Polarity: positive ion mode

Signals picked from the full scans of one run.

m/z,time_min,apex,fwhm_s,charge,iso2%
243.892,11.09,1.0e1,6,-,-
158.003,11.13,2.4e1,13,-,-
561.172,11.13,1.8e1,5,-,-
200.996,11.13,6.1e0,5,-,-
229.043,11.13,5.1e0,4,-,-
527.226,11.14,3.6e1,3,-,-
171.996,11.14,8.1e0,6,-,-
247.046,11.14,5.1e0,5,-,-
527.239,11.15,3.2e1,5,-,-
302.977,11.15,9.1e0,6,-,-
258.881,11.15,9.1e0,4,-,-
128.955,11.16,3.5e1,10,-,-
469.226,11.16,2.9e1,3,-,-
154.994,11.16,1.6e1,4,-,-
169.981,11.16,1.4e1,4,-,-
110.018,11.17,3.7e1,11,-,-
757.420,11.17,8.9e0,5,-,-
111.983,11.18,1.4e1,11,-,-
559.179,11.18,1.3e1,4,-,-
124.958,11.18,5.1e0,5,-,-
241.887,11.20,1.5e1,9,-,-
137.970,11.20,7.3e0,3,-,-
391.291,11.20,6.8e0,4,-,-
130.005,11.21,1.1e1,4,-,-
111.520,11.22,2.7e1,25,-,-
303.873,11.22,8.1e0,4,-,-
171.990,11.22,6.1e0,3,-,-
182.980,11.23,1.8e1,6,-,-
153.979,11.23,1.3e1,5,-,-
775.439,11.23,9.1e0,5,-,-
102.014,11.24,9.1e0,5,-,-
110.516,11.25,7.1e0,5,-,-
139.986,11.26,4.2e1,19,-,-
412.207,11.26,1.8e1,4,-,-
313.914,11.26,7.1e0,4,-,-
128.951,11.27,2.7e1,6,-,-
158.003,11.27,2.4e1,2,-,-
100.016,11.27,1.5e1,5,-,-
141.958,11.28,4.3e1,4,-,-
637.196,11.29,2.5e1,6,-,-
144.984,11.29,9.2e0,6,-,-
633.201,11.30,4.6e1,5,-,-
113.964,11.30,4.5e1,14,-,-
635.201,11.30,4.5e1,6,-,-
632.184,11.30,4.1e1,5,-,-
561.265,11.30,3.7e1,4,-,-
145.928,11.30,8.1e0,3,-,-
113.016,11.31,1.6e1,7,-,-
172.000,11.31,1.2e1,4,-,-
101.005,11.31,7.1e0,4,-,-
101.507,11.31,5.1e0,9,-,-
111.984,11.31,1.2e1,6,-,-
182.192,11.31,6.1e0,6,-,-
580.279,11.32,4.8e1,7,-,-
165.988,11.33,1.1e1,8,-,-
522.701,11.33,5.1e0,4,-,-
261.220,11.34,3.1e1,7,-,-
158.000,11.34,2.2e1,4,-,-
561.273,11.34,2.1e1,3,-,-
313.906,11.34,5.9e0,4,-,-
537.298,11.35,3.5e1,4,-,-
335.257,11.35,2.5e1,4,-,-
163.994,11.35,5.1e0,3,-,-
102.088,11.36,6.3e0,6,-,-
236.939,11.36,5.1e0,2,-,-
337.273,11.36,2.5e1,3,-,-
112.972,11.37,7.5e0,6,-,-
112.516,11.39,1.9e1,8,-,-
128.953,11.41,3.3e1,13,-,-
140.954,11.41,6.7e0,6,-,-
154.996,11.42,2.6e1,3,-,-
537.315,11.42,1.3e1,4,-,-
263.235,11.42,9.1e0,3,-,-
113.018,11.43,1.9e1,5,-,-
523.274,11.43,1.7e1,5,-,-
169.979,11.43,1.1e1,6,-,-
158.005,11.44,2.8e1,11,-,-
113.012,11.44,1.6e1,11,-,-
145.953,11.44,1.5e1,5,-,-
101.508,11.46,6.1e0,4,-,-
527.239,11.47,4.4e1,6,-,-
505.253,11.47,4.3e1,6,-,-
259.205,11.47,3.0e1,6,-,-
392.189,11.47,7.1e0,5,-,-
527.230,11.47,4.2e1,6,-,-
559.163,11.47,2.3e1,4,-,-
130.964,11.47,2.3e1,8,-,-
1009.498,11.47,1.7e1,3,-,-
982.521,11.48,2.3e1,5,-,-
507.264,11.49,4.7e1,7,-,-
143.960,11.49,2.0e1,6,-,-
560.172,11.49,2.0e1,6,-,-
530.229,11.49,1.0e1,4,-,-
281.086,11.49,9.1e0,4,-,-
182.968,11.50,2.4e1,4,-,-
241.197,11.50,1.3e1,5,-,-
100.957,11.50,6.1e0,5,-,-
460.275,11.52,1.4e1,3,-,-
111.978,11.53,1.5e1,3,-,-
574.245,11.53,1.0e1,3,-,-
452.240,11.53,4.3e1,4,-,-
139.021,11.53,5.1e0,4,-,-
141.957,11.54,3.3e1,6,-,-
128.950,11.55,3.1e1,8,-,-
112.960,11.55,1.2e1,7,-,-
101.070,11.55,1.2e1,10,-,-
145.943,11.55,1.1e1,7,-,-
100.009,11.55,9.1e0,7,-,-
144.989,11.55,7.1e0,5,-,-
112.517,11.56,2.5e1,16,-,-
101.011,11.56,9.5e0,2,-,-
633.199,11.57,2.1e1,4,-,-
130.007,11.57,1.5e1,5,-,-
169.976,11.58,1.1e1,3,-,-
117.961,11.58,9.1e0,5,-,-
497.310,11.59,2.5e1,5,-,-
560.371,11.59,2.3e1,4,-,-
596.293,11.59,1.0e1,4,-,-
543.764,11.59,8.1e0,5,-,-
288.625,11.59,7.1e0,2,-,-
532.344,11.60,3.8e1,5,-,-
186.960,11.60,2.9e1,8,-,-
569.238,11.60,2.1e1,6,-,-
262.223,11.60,1.4e1,5,-,-
561.373,11.60,1.4e1,3,-,-
632.194,11.60,1.2e1,4,-,-
144.981,11.60,7.1e0,3,-,-
110.018,11.61,3.8e1,68,-,-
113.965,11.62,4.2e1,17,-,-
158.000,11.62,2.1e1,6,-,-
539.286,11.62,1.2e1,7,-,-
243.213,11.62,1.2e1,3,-,-
102.014,11.63,7.1e0,4,-,-
130.969,11.64,2.1e1,9,-,-
140.997,11.64,2.1e1,10,-,-
532.340,11.66,2.7e1,3,-,-
258.884,11.66,7.1e0,7,-,-
102.128,11.66,5.1e0,7,-,-
113.014,11.67,2.1e1,8,-,-
245.876,11.67,7.2e0,6,-,-
333.250,11.67,5.1e0,4,-,-
124.957,11.67,4.6e0,5,-,-
597.296,11.69,3.9e1,8,-,-
101.073,11.69,1.2e1,4,-,-
338.273,11.69,2.1e1,5,-,-
144.983,11.70,1.3e1,3,-,-
130.969,11.71,2.4e1,9,-,-
145.951,11.71,1.3e1,6,-,-
159.972,11.71,1.0e1,5,-,-
101.506,11.72,9.1e0,4,-,-
153.961,11.73,1.1e1,4,-,-
165.984,11.73,8.1e0,4,-,-
163.988,11.73,7.1e0,5,-,-
243.890,11.74,1.1e1,6,-,-
101.067,11.74,1.0e1,5,-,-
101.009,11.75,5.1e0,9,-,-
141.961,11.77,4.9e1,17,-,-
113.964,11.77,4.3e1,24,-,-
335.149,11.78,1.6e1,5,-,-
139.989,11.80,4.4e1,28,-,-
128.952,11.80,2.6e1,12,-,-
523.272,11.80,1.7e1,4,-,-
169.980,11.80,1.5e1,4,-,-
478.280,11.80,5.2e0,4,-,-
130.012,11.81,8.1e0,3,-,-
146.976,11.81,6.5e0,4,-,-
520.323,11.82,1.0e1,4,-,-
114.966,11.82,6.2e0,6,-,-
158.006,11.83,3.0e1,11,-,-
124.957,11.84,5.1e0,4,-,-
184.986,11.85,3.8e1,13,-,-
143.964,11.85,2.9e1,9,-,-
137.963,11.85,1.2e1,6,-,-
100.012,11.85,1.1e1,14,-,-
138.972,11.86,1.0e1,5,-,-
159.967,11.86,6.1e0,4,-,-
496.340,11.87,5.0e1,4,-,-
687.488,11.87,4.1e0,3,-,-
101.508,11.88,6.4e0,5,-,-
149.981,11.88,6.1e0,5,-,-
489.264,11.89,4.4e1,3,-,-
140.995,11.90,2.3e1,6,-,-
490.278,11.90,1.4e1,6,-,-
471.247,11.91,2.2e1,5,-,-
110.520,11.91,7.1e0,9,-,-
116.981,11.91,9.1e0,5,-,-
279.103,11.91,6.1e0,4,-,-
101.010,11.92,6.1e0,8,-,-
139.989,11.93,4.7e1,8,-,-
472.250,11.93,7.1e0,5,-,-
309.223,11.93,5.1e0,4,-,-
112.517,11.95,1.9e1,5,-,-
130.009,11.95,1.4e1,8,-,-
599.443,11.95,8.1e0,4,-,-
616.462,11.96,2.1e1,6,-,-
573.436,11.96,1.4e1,7,-,-
139.029,11.96,8.1e0,4,-,-
151.957,11.96,5.1e0,5,-,-
337.281,11.97,1.0e1,5,-,-
186.954,11.97,2.6e1,5,-,-
142.982,11.97,1.8e1,4,-,-
556.422,11.98,1.0e1,4,-,-
125.964,11.98,9.1e0,4,-,-
124.962,11.98,6.9e0,5,-,-
572.427,11.99,4.2e1,3,-,-
158.005,11.99,2.3e1,7,-,-
241.891,11.99,1.4e1,4,-,-
154.994,12.00,1.8e1,8,-,-
154.963,12.00,1.2e1,5,-,-
144.978,12.00,1.1e1,4,-,-
112.966,12.00,8.4e0,4,-,-
100.009,12.00,7.1e0,3,-,-
282.925,12.00,5.1e0,5,-,-
128.952,12.01,2.0e1,7,-,-
145.931,12.01,6.7e0,6,-,-
117.964,12.02,1.7e1,4,-,-
140.999,12.02,1.7e1,2,-,-
269.218,12.02,8.1e0,6,-,-
313.235,12.03,4.4e1,7,-,-
489.338,12.03,4.1e1,5,-,-
111.981,12.03,1.6e1,15,-,-
163.992,12.03,6.1e0,4,-,-
291.257,12.04,3.9e1,4,-,-
467.350,12.04,2.4e1,5,-,-
130.963,12.04,2.2e1,4,-,-
468.385,12.05,4.6e1,7,-,-
423.335,12.05,4.3e1,5,-,-
446.308,12.05,2.1e1,4,-,-
542.436,12.05,1.5e1,3,-,-
454.370,12.06,4.4e1,5,-,-
241.886,12.06,1.5e1,3,-,-
151.094,12.06,8.2e0,6,-,-
416.308,12.06,7.2e0,8,-,-
223.990,12.07,1.2e1,4,-,-
423.326,12.08,3.8e1,7,-,-
459.338,12.08,1.3e1,6,-,-
137.959,12.08,4.6e0,5,-,-
415.304,12.08,2.5e1,9,-,-
128.950,12.08,2.5e1,5,-,-
101.509,12.09,9.1e0,6,-,-
155.963,12.09,5.1e0,3,-,-
303.878,12.09,5.1e0,5,-,-
102.506,12.10,1.0e1,2,-,-
101.007,12.10,7.9e0,8,-,-
143.002,12.10,6.8e0,5,-,-
245.894,12.11,6.6e0,5,-,-
241.883,12.12,2.0e1,4,-,-
124.961,12.12,7.0e0,4,-,-
110.520,12.13,6.0e0,4,-,-
137.965,12.15,1.1e1,6,-,-
110.523,12.15,7.1e0,3,-,-
140.993,12.16,2.3e1,5,-,-
117.958,12.16,1.4e1,5,-,-
144.989,12.16,1.0e1,4,-,-
161.089,12.16,8.0e0,4,-,-
184.987,12.17,3.7e1,5,-,-
579.284,12.19,3.7e1,7,1,-
140.998,12.19,2.7e1,11,-,-
130.971,12.19,1.5e1,4,-,-
100.013,12.20,1.5e1,7,-,-
297.146,12.20,7.1e0,6,-,-
223.989,12.21,1.6e1,5,-,-
371.290,12.22,2.0e1,5,-,-
532.380,12.22,1.2e1,4,-,-
528.408,12.22,6.7e0,4,-,-
125.975,12.22,6.1e0,6,-,-
165.989,12.23,1.4e1,8,-,-
178.989,12.23,9.1e0,6,-,-
258.886,12.24,9.4e0,3,-,-
243.884,12.25,2.1e1,7,-,-
101.508,12.26,1.2e1,4,-,-
295.221,12.26,9.1e0,5,-,-
100.009,12.27,1.2e1,5,-,-
140.947,12.27,5.1e0,8,-,-
102.504,12.27,5.1e0,5,-,-
113.016,12.28,2.4e1,21,-,-
327.243,12.28,8.1e0,4,-,-
141.983,12.29,2.4e1,4,-,-
380.340,12.29,1.9e1,4,-,-
130.965,12.29,1.2e1,4,-,-
139.986,12.30,5.1e1,8,-,-
145.953,12.30,1.5e1,4,-,-
245.886,12.30,7.1e0,5,-,-
172.985,12.30,5.1e0,4,-,-
113.966,12.30,3.6e1,7,-,-
139.989,12.31,5.1e1,9,-,-
153.975,12.31,9.0e0,5,-,-
142.986,12.31,8.1e0,5,-,-
185.982,12.31,6.1e0,5,-,-
158.964,12.33,4.9e1,15,-,-
416.317,12.33,6.1e0,4,-,-
144.980,12.35,1.1e1,4,-,-
126.972,12.35,9.1e0,6,-,-
114.018,12.35,6.1e0,7,-,-
112.085,12.35,6.1e0,4,-,-
117.962,12.35,2.1e1,5,-,-
171.150,12.36,5.1e0,6,-,-
143.961,12.37,3.8e1,22,-,-
100.013,12.37,1.9e1,4,-,-
101.010,12.37,7.9e0,3,-,-
111.521,12.38,4.3e1,23,-,-
140.958,12.38,1.6e1,3,-,-
158.005,12.40,1.7e1,9,-,-
284.913,12.40,8.1e0,3,-,-
143.000,12.41,8.1e0,3,-,-
130.965,12.44,1.8e1,7,-,-
130.007,12.44,9.1e0,8,-,-
270.892,12.44,5.1e0,4,-,-
101.005,12.45,9.2e0,3,-,-
147.953,12.45,6.1e0,3,-,-
243.885,12.46,2.1e1,7,-,-
241.887,12.46,1.7e1,4,-,-
223.991,12.46,1.3e1,5,-,-
158.960,12.46,4.4e1,4,-,-
184.985,12.46,3.9e1,15,-,-
159.972,12.46,1.2e1,5,-,-
391.288,12.48,5.1e0,5,-,-
113.013,12.49,2.6e1,4,-,-
140.998,12.49,2.4e1,7,-,-
480.297,12.49,1.5e1,6,-,-
125.971,12.49,1.1e1,3,-,-
313.233,12.49,6.1e0,4,-,-
182.968,12.51,3.3e1,9,-,-
241.883,12.51,2.0e1,5,-,-
178.988,12.52,9.1e0,5,-,-
171.986,12.52,6.1e0,4,-,-
561.390,12.53,8.1e0,4,-,-
101.005,12.53,6.1e0,3,-,-
171.148,12.53,5.1e0,2,-,-
113.017,12.54,2.1e1,7,-,-
112.398,12.54,5.1e0,3,-,-
286.893,12.54,5.1e0,4,-,-
140.954,12.55,1.0e1,8,-,-
245.877,12.55,8.1e0,5,-,-
128.951,12.56,1.7e1,7,-,-
182.189,12.56,6.1e0,9,-,-
100.964,12.56,5.1e0,4,-,-
111.520,12.57,4.1e1,13,-,-
138.977,12.57,1.1e1,6,-,-
141.957,12.58,3.3e1,3,-,-
517.368,12.58,1.7e1,2,-,-
114.014,12.59,6.1e0,4,-,-
178.993,12.60,9.1e0,5,-,-
149.024,12.61,3.2e1,4,-,-
313.908,12.61,1.0e1,8,-,-
117.954,12.61,8.5e0,3,-,-
452.381,12.61,7.1e0,3,-,-
184.988,12.62,3.9e1,6,-,-
101.507,12.62,1.1e1,4,-,-
125.968,12.63,1.1e1,7,-,-
124.956,12.63,9.7e0,3,-,-
169.978,12.63,4.9e0,5,-,-
110.019,12.65,3.3e1,9,-,-
113.965,12.66,4.0e1,22,-,-
128.954,12.66,1.7e1,6,-,-
114.020,12.66,7.5e0,4,-,-
159.972,12.66,6.1e0,6,-,-
145.958,12.67,2.6e1,5,-,-
141.000,12.67,1.9e1,3,-,-
182.972,12.68,3.9e1,4,-,-
241.885,12.68,2.1e1,4,-,-
101.008,12.68,7.1e0,8,-,-
258.898,12.68,6.7e0,3,-,-
110.520,12.68,6.1e0,5,-,-
245.882,12.68,1.2e1,3,-,-
101.064,12.69,9.6e0,5,-,-
224.989,12.69,5.1e0,3,-,-
158.963,12.70,4.3e1,9,-,-
110.020,12.71,3.7e1,6,-,-
186.966,12.73,3.0e1,5,-,-
141.987,12.73,3.0e1,6,-,-
241.881,12.73,2.4e1,5,-,-
128.950,12.73,1.5e1,3,-,-
110.962,12.74,6.1e0,5,-,-
167.994,12.74,5.1e0,5,-,-
112.517,12.75,2.8e1,43,-,-
473.334,12.75,1.3e1,5,-,-
424.366,12.76,1.4e1,4,-,-
147.961,12.76,6.1e0,4,-,-
115.966,12.77,3.3e1,59,-,-
117.962,12.77,1.6e1,4,-,-
335.272,12.77,1.3e1,4,-,-
614.485,12.77,5.1e0,4,-,-
112.959,12.78,1.1e1,9,-,-
184.988,12.79,4.6e1,10,-,-
186.972,12.79,3.0e1,4,-,-
130.963,12.79,1.1e1,5,-,-
137.964,12.79,1.1e1,4,-,-
153.964,12.79,8.9e0,7,-,-
195.995,12.80,1.0e1,4,-,-
101.008,12.80,8.0e0,5,-,-
128.952,12.81,2.0e1,6,-,-
110.522,12.81,8.1e0,4,-,-
130.005,12.81,7.8e0,9,-,-
185.991,12.81,7.1e0,6,-,-
171.146,12.81,6.1e0,5,-,-
143.958,12.82,3.9e1,11,-,-
113.966,12.82,3.5e1,11,-,-
182.968,12.82,3.1e1,6,-,-
407.327,12.82,2.0e1,2,-,-
